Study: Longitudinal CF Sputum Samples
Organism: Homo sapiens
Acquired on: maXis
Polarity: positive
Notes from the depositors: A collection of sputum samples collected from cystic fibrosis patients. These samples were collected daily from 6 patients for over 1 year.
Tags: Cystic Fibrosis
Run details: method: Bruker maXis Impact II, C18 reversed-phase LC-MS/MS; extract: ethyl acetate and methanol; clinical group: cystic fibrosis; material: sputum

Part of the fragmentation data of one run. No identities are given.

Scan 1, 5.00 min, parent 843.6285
120.0775 183
136.0712 136
233.1091 138
279.1612 131
354.1364 158
440.1767 118
463.3031 160
573.7829 121
609.3116 119
672.8584 159
681.8554 119
720.8929 126
729.9053 128
730.3950 133
764.0784 119
775.3812 165
823.0327 125
839.4313 126
840.0946 136
841.3893 130
842.0994 141
843.6371 999

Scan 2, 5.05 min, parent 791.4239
120.0802 228
129.1014 281
136.0788 177
159.0889 125
184.0765 155
221.1227 152
341.2152 124
494.2379 117
504.2633 123
603.5243 137
605.5487 314
606.5537 165
669.4988 117
681.7770 127
757.4205 139
761.4064 135
787.4245 135
788.6293 170
789.4122 117
789.7350 137
789.8298 145
791.4214 999

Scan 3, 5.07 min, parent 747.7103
104.0536 290
120.0798 97
229.0655 130
246.0897 502
247.0942 125
315.1128 154
333.1227 265
435.1701 114
463.1628 114
488.2936 119
522.3187 99
660.3476 123
660.8548 98
703.3667 206
704.3726 108
716.8914 142
719.3761 110
719.8849 155
741.6986 122
742.0369 300
742.3844 210
747.7071 999

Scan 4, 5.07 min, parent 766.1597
86.0947 105
120.0821 179
129.1038 347
166.0881 214
167.0886 103
236.1086 94
279.1674 169
476.7213 93
584.9254 88
610.9615 94
611.3064 99
618.3551 93
670.8693 96
677.6061 89
687.3794 130
720.5655 104
721.3387 86
728.3613 90
730.1711 89
736.4030 154
763.6362 101
766.1579 999

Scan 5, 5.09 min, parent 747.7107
104.0545 160
184.0738 51
218.0954 56
229.0637 105
246.0902 472
315.1130 61
333.1199 203
435.1709 100
462.1768 79
480.1864 54
579.2614 81
586.8235 53
587.3229 51
660.3481 64
703.3723 119
704.3622 61
719.7118 74
719.8879 67
741.7078 92
742.0384 66
742.7043 85
747.7050 999

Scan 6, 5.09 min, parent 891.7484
201.0849 662
219.0971 999
220.0982 203
221.0748 312
332.1791 269
389.1995 341
502.2773 210
514.2867 184
603.3333 291
687.3962 213
703.4040 260
765.9475 208
808.6980 302
808.9612 394
836.9740 199
837.2217 344
837.4733 256
858.0068 299
858.5052 283
868.4904 182
869.1550 247
869.2335 190

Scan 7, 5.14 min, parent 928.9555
147.0767 68
345.1999 130
373.1850 62
396.1765 116
417.2467 101
418.2438 73
456.2317 65
483.2852 65
618.2828 70
642.5989 64
706.2914 73
816.4818 77
821.4517 61
835.9484 80
838.4512 64
898.8819 61
920.9580 75
924.2525 62
925.9907 88
926.8948 68
926.9781 94
928.9584 999

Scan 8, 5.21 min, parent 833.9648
86.0958 124
159.0902 88
243.1499 85
390.1799 129
450.2278 240
563.3231 171
565.3235 103
569.5711 96
597.8389 84
662.3984 183
666.2916 92
703.4142 100
704.4042 110
717.8872 92
718.8624 112
775.4702 99
779.3625 96
780.0266 87
796.4332 125
829.4715 92
830.0432 86
833.9641 999

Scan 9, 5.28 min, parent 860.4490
216.0962 295
267.1353 409
381.1754 999
382.1803 370
494.2636 615
495.2616 200
557.2859 258
558.2753 175
604.8150 260
607.3445 177
613.8067 272
670.3600 427
727.3860 266
777.9093 679
778.4081 580
778.8990 225
851.4460 438
851.9436 555
852.4606 358
852.9387 204
858.4407 173
860.4431 447

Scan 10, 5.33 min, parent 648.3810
86.0999 68
120.0807 60
129.1003 113
172.1140 84
201.1486 63
217.1394 71
229.1524 999
230.1588 93
233.1640 83
245.1252 92
287.1682 72
315.1739 85
357.1767 62
383.2207 68
458.2791 58
470.2723 95
496.2975 62
569.7877 61
570.3635 83
598.3454 150
604.8220 68
640.3611 57

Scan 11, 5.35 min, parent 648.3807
172.1180 76
200.1422 58
202.0804 91
217.1369 96
229.1550 999
230.1559 135
231.0958 83
244.0969 62
245.1322 109
315.1639 54
333.1174 51
342.2360 53
346.1832 81
372.1795 60
401.2634 67
428.2518 108
446.2311 53
456.2735 49
485.2724 188
598.3524 70
623.3387 50
640.3602 137

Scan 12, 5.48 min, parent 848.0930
120.0792 129
136.0746 129
203.0866 129
345.1912 161
373.1831 152
438.1812 106
602.3017 91
711.3574 92
731.0366 102
744.1443 100
747.8033 116
768.3738 106
786.9172 92
790.9354 95
804.6274 82
808.0011 282
812.9555 85
843.6821 83
843.8859 124
844.8723 115
846.5840 99
848.0947 999

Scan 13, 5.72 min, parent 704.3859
184.0719 999
185.0734 112
199.1696 64
217.1402 80
313.2713 55
337.2846 55
339.2819 72
364.2623 56
372.9640 47
385.1820 52
426.3286 47
466.2788 120
466.7762 112
506.5090 49
544.2681 55
563.5424 48
610.6306 51
653.3561 51
660.7714 55
701.2746 63
701.4644 48
704.3920 776

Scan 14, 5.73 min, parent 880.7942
129.0996 294
136.0732 145
166.0845 404
294.1790 999
295.1854 185
407.2597 155
513.2963 144
705.4152 360
739.8373 481
740.3340 316
741.3410 146
796.3845 251
796.8815 216
806.4797 196
807.4902 183
825.7601 239
826.0925 282
860.9286 217
861.8886 164
875.4819 146
879.2221 150
880.7828 313

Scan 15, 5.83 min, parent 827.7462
136.0755 615
137.0780 123
184.0720 86
251.1174 166
253.1184 999
254.1212 151
279.1216 109
366.2024 89
408.1564 110
585.7466 139
594.3650 86
667.2820 150
667.7744 202
716.8032 94
717.3131 150
737.7030 117
752.3331 202
752.8312 169
808.8836 149
809.8729 108
825.3602 210
825.8703 107

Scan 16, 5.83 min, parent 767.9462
187.1407 98
215.1371 169
237.1199 119
272.1605 81
327.1970 144
375.2057 86
393.2305 217
394.2237 82
403.2002 253
423.2629 95
488.2812 99
498.2692 89
506.2964 116
516.2810 173
517.2894 86
542.8188 90
619.3924 362
649.8889 188
650.3810 151
732.4769 90
733.4783 93
767.9430 999

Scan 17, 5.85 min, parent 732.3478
104.0521 450
106.0478 178
136.0774 252
184.0709 432
229.1173 228
269.1103 333
337.2776 190
339.2914 694
340.2879 160
362.1368 231
425.2145 210
493.7451 395
494.2508 208
512.2442 684
513.2433 204
589.5601 166
604.2709 152
604.7686 246
605.2652 164
659.3176 999
660.3168 320
661.3158 220

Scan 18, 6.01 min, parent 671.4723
84.0810 43
86.0958 89
129.1026 743
130.1047 58
169.0997 53
186.1241 999
187.1239 50
197.1661 80
242.1906 44
243.1455 59
264.2681 57
386.2360 41
404.2561 40
435.3313 79
453.3404 163
454.3435 42
538.4293 70
548.4194 105
566.4265 339
567.4285 77
653.4665 40
671.4704 400

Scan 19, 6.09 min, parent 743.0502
120.0831 195
136.0771 176
161.0939 173
184.0723 329
243.1084 129
243.1325 148
267.1156 146
281.1446 122
314.1458 178
329.1597 140
366.1455 128
415.2172 146
422.1413 121
437.1932 999
453.1690 182
516.2813 177
536.2614 182
603.5387 907
604.5358 221
605.5497 808
645.3234 129
735.3729 170

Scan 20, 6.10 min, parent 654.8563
101.0717 596
103.0545 182
120.0803 999
121.0880 184
187.1445 614
215.1422 152
247.1447 292
276.1355 157
277.1310 163
343.1997 676
344.1958 236
361.7137 150
437.1923 737
438.1897 268
447.1949 189
452.7467 149
462.2591 239
490.7543 162
553.8195 152
575.3378 402
576.3350 235
646.4017 149

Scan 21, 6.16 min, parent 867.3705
415.2118 35
437.1881 34
453.1651 999
454.1695 274
455.1676 133
603.5358 20

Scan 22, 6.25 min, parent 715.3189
134.0641 91
142.0955 76
184.0743 112
204.0852 137
207.1144 95
280.2684 119
282.1458 110
293.3005 80
300.1678 89
300.3211 82
437.2209 83
472.2074 83
515.8296 90
575.5521 77
577.5159 192
580.7661 99
594.7600 86
657.4106 99
661.2955 99
712.4044 79
713.4453 95
715.3093 999

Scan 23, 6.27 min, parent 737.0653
86.0976 305
136.0763 318
161.0897 574
184.0747 540
243.1069 373
249.1582 512
277.1537 999
314.1412 551
315.1329 337
332.1571 568
348.1899 591
356.2170 429
386.1625 313
403.1898 436
518.2920 431
557.2712 261
595.8220 403
596.3260 288
645.3164 481
669.3502 541
669.8587 230
725.8936 347

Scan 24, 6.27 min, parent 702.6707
184.0722 999
185.0772 43
186.0765 23
273.1046 22
337.2732 37
339.2888 114
340.2919 24
364.2568 41
561.5205 39
562.5231 26

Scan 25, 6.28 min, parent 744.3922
136.0736 110
184.0732 999
201.0836 69
249.1593 193
258.1021 81
277.1551 98
342.2115 73
348.1913 145
386.1604 73
419.2351 65
516.2740 86
518.2936 71
597.8022 57
603.5322 445
604.5356 120
605.5451 524
606.5510 128
645.3140 147
669.8417 130
725.8848 55
736.7226 63
744.3925 58

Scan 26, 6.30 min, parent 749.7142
136.0791 159
157.0617 92
184.0724 999
185.0733 101
187.1443 98
249.1580 316
277.1537 202
283.1246 77
348.1896 179
361.2714 768
362.2735 219
363.2847 102
390.2682 96
392.2886 85
605.5480 420
606.5533 476
607.5576 144
609.5189 104
611.5308 103
746.6033 522
747.6036 277
749.7112 116

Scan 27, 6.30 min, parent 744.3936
136.0780 63
184.0731 892
185.0696 56
238.1122 56
249.1631 63
277.1553 90
297.1230 105
308.2975 50
314.1438 54
332.1574 80
474.2614 122
475.2608 68
476.3088 67
593.2682 50
603.5342 604
604.5355 170
605.5455 999
606.5499 242
607.5517 80
673.3475 67
683.7000 65
742.5892 50

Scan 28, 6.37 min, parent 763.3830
86.0949 56
168.0673 108
184.0717 999
185.0764 81
187.1476 174
197.0456 73
204.0883 76
215.1389 141
225.1257 54
274.0913 287
292.1022 80
335.2252 60
343.2015 67
366.1354 211
413.2415 60
520.5007 94
521.5055 61
577.5144 317
579.5413 106
760.5726 124
760.6034 181
761.6004 91

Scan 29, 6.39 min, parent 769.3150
101.0724 138
102.0542 94
184.0727 999
185.0740 99
243.1370 180
264.2740 134
286.0650 127
294.6802 96
304.0711 90
343.0810 125
433.1933 93
437.1982 169
505.1468 330
548.2001 95
587.3575 105
627.5476 200
628.5405 265
629.5328 159
630.5517 105
631.5659 300
765.9357 89
767.3995 101

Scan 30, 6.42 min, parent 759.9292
138.0534 57
184.0726 999
187.1485 91
204.0879 129
264.2682 75
274.0918 284
292.1032 95
293.0977 64
318.2998 74
337.2749 67
339.2837 92
343.2022 71
366.1397 104
376.2129 46
520.5079 250
521.5037 98
538.5222 72
570.8246 56
577.5159 148
615.5523 70
616.5763 58
719.0339 55
